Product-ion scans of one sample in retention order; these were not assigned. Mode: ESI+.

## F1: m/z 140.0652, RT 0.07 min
51.938/29, 52.999/63, 59.072/38, 83.932/42, 95.057/35, 96.078/377, 96.924/34, 97.081/61, 99.039/21, 100.931/39, 112.089/28, 113.967/37, 140.068/1000

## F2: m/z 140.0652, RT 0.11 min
52.998/24, 96.077/575, 96.974/43, 98.931/28, 112.081/25, 113.939/23, 122.949/25, 140.067/1000

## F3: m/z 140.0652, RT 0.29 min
53.000/73, 71.045/36, 80.993/25, 83.927/41, 96.078/460, 96.922/31, 97.077/25, 111.890/34, 112.913/25, 140.067/1000

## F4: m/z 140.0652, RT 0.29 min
53.000/440, 53.036/143, 58.063/271, 81.055/530, 96.078/1000, 96.937/285, 100.032/108, 109.038/264, 112.967/284, 124.075/52, 140.069/193

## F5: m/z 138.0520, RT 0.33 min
52.999/269, 53.038/98, 81.052/83, 81.935/121, 92.048/279, 93.053/76, 94.065/362, 95.057/44, 95.068/138, 96.078/958, 138.054/1000

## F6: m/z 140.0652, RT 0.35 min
52.999/155, 96.079/267, 97.083/33, 112.950/49, 122.954/30, 140.067/1000

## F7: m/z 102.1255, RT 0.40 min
51.025/410, 55.955/466, 60.082/326, 60.986/683, 73.939/870, 74.921/1000, 74.933/629, 75.007/519

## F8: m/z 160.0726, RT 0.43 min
59.047/384, 60.080/324, 82.013/152, 85.027/148, 85.119/42, 102.090/337, 102.976/99, 103.036/453, 116.044/248, 117.011/98, 118.061/204, 120.951/39, 131.070/141, 134.888/109, 144.935/113, 145.064/84, 160.076/1000

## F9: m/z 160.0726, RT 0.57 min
57.035/12, 60.080/39, 85.025/16, 102.094/28, 103.038/13, 116.046/25, 130.064/35, 130.961/17, 132.082/43, 141.919/17, 160.075/1000

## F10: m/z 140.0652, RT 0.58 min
52.998/58, 55.935/52, 56.940/35, 70.061/20, 71.046/50, 81.054/39, 83.934/36, 85.978/34, 96.077/354, 96.928/45, 97.923/18, 112.988/25, 113.108/30, 113.979/26, 114.880/47, 115.051/40, 122.947/25, 140.067/1000

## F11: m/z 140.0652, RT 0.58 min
55.932/344, 56.965/337, 58.063/139, 60.044/394, 70.956/310, 72.935/153, 81.054/241, 83.931/423, 96.078/1000, 96.924/268, 96.934/258, 97.079/246, 97.968/352, 98.915/271, 100.898/255, 115.052/497, 116.057/204, 140.069/270

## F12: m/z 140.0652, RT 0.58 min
53.941/142, 55.935/316, 57.910/101, 63.020/146, 63.031/56, 65.037/108, 72.934/73, 77.041/405, 89.043/139, 107.907/76, 115.053/1000, 126.049/99

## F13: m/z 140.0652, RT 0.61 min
55.052/79, 55.933/44, 56.942/88, 70.959/28, 83.059/24, 92.053/43, 96.077/401, 97.083/47, 97.968/133, 111.898/37, 112.964/38, 113.967/42, 113.978/28, 114.947/19, 140.068/1000

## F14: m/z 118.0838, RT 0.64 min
58.066/33, 59.073/116, 64.929/21, 64.982/17, 71.890/7, 85.026/15, 87.098/33, 90.902/27, 92.901/7, 102.951/18, 104.970/66, 118.086/1000

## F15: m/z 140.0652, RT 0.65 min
53.000/192, 54.945/107, 55.934/167, 56.941/99, 75.098/52, 81.053/184, 83.937/185, 89.038/83, 94.065/93, 96.077/1000, 96.926/62, 97.082/57, 97.965/65, 115.052/159, 120.948/68, 124.109/81, 126.008/71, 140.065/186

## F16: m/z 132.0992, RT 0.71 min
58.064/64, 59.073/51, 73.030/36, 107.049/148, 117.032/12, 132.103/1000

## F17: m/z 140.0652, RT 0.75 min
53.937/13, 54.002/75, 56.941/86, 67.052/27, 81.055/37, 86.093/34, 96.078/285, 96.923/25, 97.080/42, 109.065/13, 112.087/27, 112.110/15, 126.009/62, 140.068/1000

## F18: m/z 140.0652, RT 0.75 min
52.999/485, 57.933/127, 59.071/46, 71.955/304, 74.935/126, 81.056/569, 82.059/79, 84.934/98, 85.040/164, 96.079/1000, 113.963/132, 140.068/586

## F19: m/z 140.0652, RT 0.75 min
55.933/250, 56.050/1000, 56.965/304, 63.021/332, 71.951/56, 80.048/52

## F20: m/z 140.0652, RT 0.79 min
52.999/102, 69.032/35, 81.054/35, 96.078/721, 122.948/31, 131.973/31, 140.069/1000

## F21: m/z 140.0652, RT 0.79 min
53.000/1000, 81.055/574, 83.072/68, 96.080/841, 97.013/364, 98.093/150, 111.888/256, 126.057/173, 140.063/140

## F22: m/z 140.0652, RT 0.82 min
52.948/133, 52.999/411, 56.944/232, 67.937/456, 70.959/454, 71.010/101, 72.938/269, 81.054/619, 85.072/126, 96.078/1000, 96.923/281, 97.077/372, 113.967/81, 126.919/188

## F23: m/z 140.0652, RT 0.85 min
53.000/107, 71.047/39, 80.993/33, 81.055/40, 84.042/34, 86.979/24, 96.080/411, 96.927/43, 113.962/31, 140.068/1000

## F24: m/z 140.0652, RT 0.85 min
53.001/603, 55.933/188, 81.054/271, 82.016/131, 82.058/164, 83.940/195, 96.077/1000, 100.032/172, 140.067/399

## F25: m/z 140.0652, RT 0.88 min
52.998/168, 55.019/57, 83.937/29, 84.942/41, 96.077/574, 112.038/70, 112.920/40, 125.023/41, 140.067/1000

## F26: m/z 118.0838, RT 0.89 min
58.064/11, 59.072/158, 60.985/7, 65.037/31, 67.043/17, 77.039/16, 90.902/9, 91.059/20, 92.047/19, 93.066/12, 94.040/34, 102.952/35, 103.053/21, 104.971/7, 118.085/1000

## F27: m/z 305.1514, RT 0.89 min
89.061/100, 189.066/127, 211.178/146, 246.911/56, 280.235/128, 287.887/12, 289.085/16, 305.155/1000

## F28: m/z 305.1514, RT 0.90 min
202.077/111, 205.954/96, 232.840/91, 262.791/62, 276.106/65, 305.153/1000

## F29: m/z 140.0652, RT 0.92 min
51.940/182, 67.053/137, 81.052/651, 84.041/66, 96.079/1000, 96.922/354, 97.072/45, 106.943/185, 112.087/165, 126.026/93, 127.061/66, 140.065/148

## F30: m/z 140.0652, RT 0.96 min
52.998/48, 72.935/26, 81.000/31, 82.061/66, 96.077/534, 96.927/42, 98.061/43, 140.068/1000

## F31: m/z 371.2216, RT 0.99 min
89.060/709, 118.083/63, 133.086/1000, 135.096/46, 177.115/330, 178.110/122, 195.121/104, 217.065/44, 221.137/46, 283.169/85, 355.185/47

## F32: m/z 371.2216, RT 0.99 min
71.048/45, 87.045/43, 89.058/1000, 131.064/101, 195.113/253, 196.125/93

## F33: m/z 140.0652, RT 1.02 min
52.996/30, 54.003/47, 58.065/30, 80.995/47, 81.054/130, 85.072/30, 95.032/19, 96.080/301, 96.920/35, 97.080/22, 115.017/18, 140.069/1000

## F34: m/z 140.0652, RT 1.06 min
52.998/461, 69.068/48, 79.056/103, 81.058/559, 82.056/255, 86.057/249, 88.028/103, 90.047/180, 96.079/1000, 97.080/292, 112.037/285, 113.037/106, 114.048/336, 114.911/216, 115.051/883, 116.049/87

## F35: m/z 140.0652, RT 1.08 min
55.054/32, 69.072/40, 81.052/89, 94.065/25, 96.077/543, 97.019/40, 97.080/51, 113.036/43, 115.041/31, 115.052/82, 140.069/1000

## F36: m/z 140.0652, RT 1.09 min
53.001/275, 63.026/47, 81.058/291, 96.041/124, 96.077/1000, 97.081/245, 102.016/81, 113.016/54, 113.038/43, 113.871/69, 114.029/58, 114.052/58, 115.056/359, 116.045/113, 117.067/181

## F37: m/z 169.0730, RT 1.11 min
58.960/23, 96.077/26, 115.053/125, 117.055/23, 140.052/24, 141.057/28, 142.061/21, 155.064/39, 156.064/11, 169.076/1000

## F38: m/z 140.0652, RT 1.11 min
53.000/100, 80.992/34, 82.060/61, 96.078/417, 97.084/33, 114.086/33, 116.048/28, 140.068/1000

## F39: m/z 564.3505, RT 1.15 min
89.059/154, 133.081/70, 134.090/117, 309.179/61, 503.297/138, 517.876/40, 547.319/104, 549.337/75, 549.749/29, 564.349/1000

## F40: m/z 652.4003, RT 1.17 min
87.041/111, 89.062/449, 133.086/1000, 177.112/141, 299.119/83, 354.215/43, 397.238/194, 579.789/61, 635.382/409, 636.426/124, 637.367/91, 637.900/57, 638.381/104, 644.890/51, 650.892/54

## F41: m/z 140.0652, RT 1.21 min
53.001/311, 56.049/130, 59.053/48, 61.038/172, 72.937/145, 75.023/152, 81.054/118, 96.078/1000, 97.080/78

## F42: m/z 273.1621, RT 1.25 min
110.850/188, 139.035/299, 140.065/473, 155.059/278, 160.033/1000, 183.021/312, 188.100/293, 215.054/253, 231.924/290, 256.028/154, 257.943/124, 263.099/372

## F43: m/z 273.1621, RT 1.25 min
57.067/1000, 58.064/344, 82.066/47, 93.066/686, 95.050/292, 106.076/382, 110.977/176, 121.087/990, 164.105/668, 198.091/163, 213.161/519

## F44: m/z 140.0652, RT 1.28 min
53.002/58, 80.995/19, 81.038/13, 81.053/53, 96.078/270, 113.987/19, 140.068/1000

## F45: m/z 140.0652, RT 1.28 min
55.054/57, 55.934/120, 56.964/79, 67.052/51, 70.067/78, 79.053/132, 81.035/84, 92.067/141, 96.079/1000, 96.108/45, 96.925/74, 96.985/178, 108.080/51, 140.066/246

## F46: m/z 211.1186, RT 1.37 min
68.060/99, 97.066/187, 140.072/70, 153.050/128, 156.015/84, 161.066/63, 166.088/132, 170.058/73, 170.925/253, 171.037/56, 184.046/86, 185.993/162, 193.066/48, 193.117/278, 193.135/222, 194.069/288, 197.128/60, 211.122/1000

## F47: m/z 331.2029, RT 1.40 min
53.001/354, 71.051/507, 103.052/44, 124.077/428, 136.094/298, 188.089/323, 331.203/1000

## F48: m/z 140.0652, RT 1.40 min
80.995/66, 81.055/49, 82.059/27, 83.937/40, 96.077/314, 97.082/23, 124.071/49, 140.067/1000

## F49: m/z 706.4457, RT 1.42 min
706.454/1000

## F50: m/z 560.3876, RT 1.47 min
98.095/1000

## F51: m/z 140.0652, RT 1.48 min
52.997/851, 55.052/814, 59.071/1000, 77.036/502, 80.048/416, 81.054/735, 82.933/306, 83.084/797, 96.077/589, 97.087/190, 125.081/411, 127.050/995, 128.058/652

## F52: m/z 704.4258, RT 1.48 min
140.067/91, 378.298/21, 563.503/45, 570.039/37, 689.377/22, 704.432/1000

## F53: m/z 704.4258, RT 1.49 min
158.962/26, 263.011/63, 534.157/25, 535.933/16, 563.102/108, 607.394/38, 675.091/53, 702.402/11, 704.431/1000

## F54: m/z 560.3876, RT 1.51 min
553.648/6, 560.396/1000

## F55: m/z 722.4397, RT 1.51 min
150.127/8, 722.449/1000

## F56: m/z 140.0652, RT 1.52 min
53.001/88, 74.097/52, 81.054/146, 96.078/346, 97.080/55, 97.104/46, 140.067/1000

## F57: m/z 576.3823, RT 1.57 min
116.057/13, 126.128/19, 136.107/7, 150.130/36, 439.839/8, 558.382/24, 576.389/1000

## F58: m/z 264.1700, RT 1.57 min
87.099/49, 98.097/85, 179.085/1000, 180.088/171, 264.173/479

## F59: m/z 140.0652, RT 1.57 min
54.000/62, 80.996/69, 81.054/50, 95.049/31, 96.076/730, 97.061/36, 97.080/64, 114.093/78, 116.046/45, 140.067/1000

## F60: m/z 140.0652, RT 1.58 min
52.997/580, 55.053/203, 58.062/258, 59.068/149, 80.997/118, 81.054/440, 82.010/218, 94.064/286, 96.077/1000, 97.076/215, 106.064/443, 112.074/436, 112.110/126, 114.051/114, 124.071/106, 124.108/163, 128.061/127, 140.066/568

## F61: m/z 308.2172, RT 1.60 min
67.053/51, 69.063/90, 81.027/108, 111.075/121, 121.061/33, 122.056/93, 129.060/29, 178.091/25, 186.149/111, 220.802/53, 280.107/55, 290.209/440, 291.206/40, 308.215/1000

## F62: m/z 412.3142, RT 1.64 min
98.094/34, 101.092/22, 133.098/18, 137.057/35, 140.062/17, 164.103/20, 166.124/36, 221.110/13, 242.184/16, 261.764/7, 269.127/6, 287.145/12, 324.236/13, 328.126/11, 347.173/6, 355.247/7, 381.173/8, 412.317/1000

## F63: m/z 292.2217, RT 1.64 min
57.032/89, 107.081/209, 120.087/81, 155.078/43, 159.078/236, 164.022/46, 173.124/189, 179.104/62, 187.143/48, 194.132/100, 247.208/30, 259.169/50, 266.991/88, 274.216/51, 275.203/133, 277.166/81, 277.196/48, 292.223/1000

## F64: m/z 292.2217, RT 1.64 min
55.050/1000, 67.050/310, 81.036/327, 107.073/358, 108.047/459, 109.060/230, 111.059/412, 120.078/693, 133.065/385, 134.091/222, 143.083/278, 150.085/659, 161.065/884, 176.137/695, 218.077/738, 246.214/574, 274.205/462, 279.101/541

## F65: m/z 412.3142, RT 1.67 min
169.116/21, 369.188/18, 376.208/20, 394.125/14, 412.319/1000

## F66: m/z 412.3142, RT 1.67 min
98.094/31, 110.095/66, 130.848/17, 162.121/16, 187.147/24, 212.097/12, 215.094/7, 319.143/47, 323.137/14, 365.186/11, 396.317/30, 399.298/22, 412.320/1000

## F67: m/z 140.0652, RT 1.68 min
52.029/1000, 55.052/260, 57.934/166, 58.063/95, 67.055/115, 72.937/299, 79.052/217, 83.053/371, 89.037/112, 93.068/497, 94.065/45, 97.953/409

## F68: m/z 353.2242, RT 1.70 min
184.084/65, 195.080/40, 221.148/50, 223.084/43, 234.092/12, 236.112/40, 244.181/21, 310.143/106, 317.186/48, 318.191/100, 319.209/77, 334.985/81, 335.226/19, 336.178/57, 351.194/12, 353.227/1000

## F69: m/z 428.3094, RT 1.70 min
64.978/41, 135.076/34, 141.073/45, 158.968/48, 160.164/13, 239.110/15, 371.224/16, 386.203/22, 411.235/9, 415.247/20, 426.131/8, 428.315/1000

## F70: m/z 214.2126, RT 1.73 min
88.075/1000, 89.072/91, 145.916/177, 184.206/205

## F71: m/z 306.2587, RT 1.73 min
57.058/452, 137.065/254, 154.050/408, 192.136/173, 214.210/709, 245.188/259, 245.204/65, 258.238/260, 263.201/195, 263.230/1000, 279.114/235, 291.194/256

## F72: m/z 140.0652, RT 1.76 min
52.999/49, 71.049/92, 71.084/104, 72.089/37, 80.995/57, 81.052/23, 81.069/25, 82.059/37, 95.085/33, 96.078/399, 97.079/83, 124.075/40, 140.067/1000

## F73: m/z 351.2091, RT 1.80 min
71.939/16, 192.088/29, 195.086/14, 195.104/14, 197.086/8, 222.084/13, 223.086/12, 273.189/12, 298.245/15, 315.205/13, 317.190/35, 325.142/8, 334.227/8, 335.209/20, 335.339/8, 337.109/10, 351.214/1000

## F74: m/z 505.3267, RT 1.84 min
113.057/62, 123.038/93, 154.083/32, 175.081/31, 232.087/112, 247.094/64, 269.076/60, 305.177/55, 313.199/49, 325.198/115, 388.114/43, 429.868/32, 449.289/59, 450.159/60, 462.258/45, 470.264/51, 471.283/37, 505.332/1000

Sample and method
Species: Antarctic bacteria
Instrument: Agilent QTOF
Run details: treatment: sodium nitroprusside (SNP); medium: ISP4
Data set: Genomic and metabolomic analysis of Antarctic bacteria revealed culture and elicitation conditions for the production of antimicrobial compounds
